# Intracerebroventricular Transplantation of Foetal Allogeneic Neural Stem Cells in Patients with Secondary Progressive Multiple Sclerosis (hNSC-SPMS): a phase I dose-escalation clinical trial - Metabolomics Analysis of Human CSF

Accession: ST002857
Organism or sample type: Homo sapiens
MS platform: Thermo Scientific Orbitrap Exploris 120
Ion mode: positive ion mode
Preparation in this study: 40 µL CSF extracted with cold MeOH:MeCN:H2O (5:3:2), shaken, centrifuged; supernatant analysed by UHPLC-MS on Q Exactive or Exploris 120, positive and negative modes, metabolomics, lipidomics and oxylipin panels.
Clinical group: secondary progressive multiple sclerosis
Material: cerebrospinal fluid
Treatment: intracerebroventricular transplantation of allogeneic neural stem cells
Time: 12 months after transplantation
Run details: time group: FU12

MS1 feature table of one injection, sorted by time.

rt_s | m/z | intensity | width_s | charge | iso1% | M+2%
226 | 944.5571 | 1.4e5 | 2 | - | - | -
226 | 796.2043 | 1.3e5 | 4 | - | - | -
226 | 797.2013 | 1.1e5 | 2 | - | - | -
226 | 787.0716 | 8.2e4 | 2 | - | - | -
226 | 850.0482 | 8.0e4 | 2 | - | - | -
226 | 918.0356 | 7.8e4 | 2 | - | - | -
226 | 898.0568 | 7.1e4 | 2 | 2 | 108 | -
226 | 99.5124 | 6.5e4 | 2 | - | - | -
226 | 127.0867 | 5.8e4 | 3 | - | - | -
226 | 335.2194 | 5.1e4 | 2 | - | - | -
227 | 781.0537 | 4.5e5 | 2 | - | - | -
227 | 630.1924 | 3.8e5 | 9 | - | - | -
227 | 707.1696 | 3.7e5 | 3 | 1 | 65 | 43
227 | 820.5831 | 2.9e5 | 2 | 2 | 86 | -
227 | 702.2141 | 1.6e5 | 6 | - | - | -
227 | 795.2039 | 1.5e5 | 4 | - | - | -
227 | 804.5520 | 1.5e5 | 2 | - | - | -
227 | 815.5525 | 1.5e5 | 2 | 2 | 109 | -
227 | 862.5550 | 1.3e5 | 2 | 2 | 77 | -
227 | 869.2224 | 1.2e5 | 3 | - | - | -
227 | 101.0712 | 1.1e5 | 2 | - | - | -
227 | 293.2087 | 1.1e5 | 3 | - | - | -
227 | 931.5474 | 1.0e5 | 2 | 2 | 75 | -
227 | 105.0425 | 9.7e4 | 4 | - | - | -
227 | 319.2243 | 9.5e4 | 2 | - | - | -
227 | 217.1047 | 9.0e4 | 4 | - | - | -
227 | 799.0711 | 8.2e4 | 2 | - | - | -
227 | 871.2222 | 7.2e4 | 3 | - | - | -
227 | 910.0578 | 6.7e4 | 2 | - | - | -
227 | 116.1435 | 6.1e4 | 2 | - | - | -
227 | 112.1123 | 5.7e4 | 2 | - | - | -
227 | 365.1936 | 5.0e4 | 3 | - | - | -
227 | 782.0612 | 7.4e5 | 2 | 1 | 65 | -
227 | 113.0711 | 7.1e5 | 1 | - | - | -
227 | 876.5708 | 6.4e5 | 2 | 1 | 44 | -
227 | 808.0767 | 5.3e5 | 2 | 1 | 60 | -
227 | 793.5596 | 4.5e5 | 2 | 2 | 130 | -
227 | 216.9227 | 4.3e5 | 1 | - | - | -
227 | 807.0694 | 4.1e5 | 2 | - | - | -
227 | 770.5684 | 3.4e5 | 2 | 2 | 73 | -
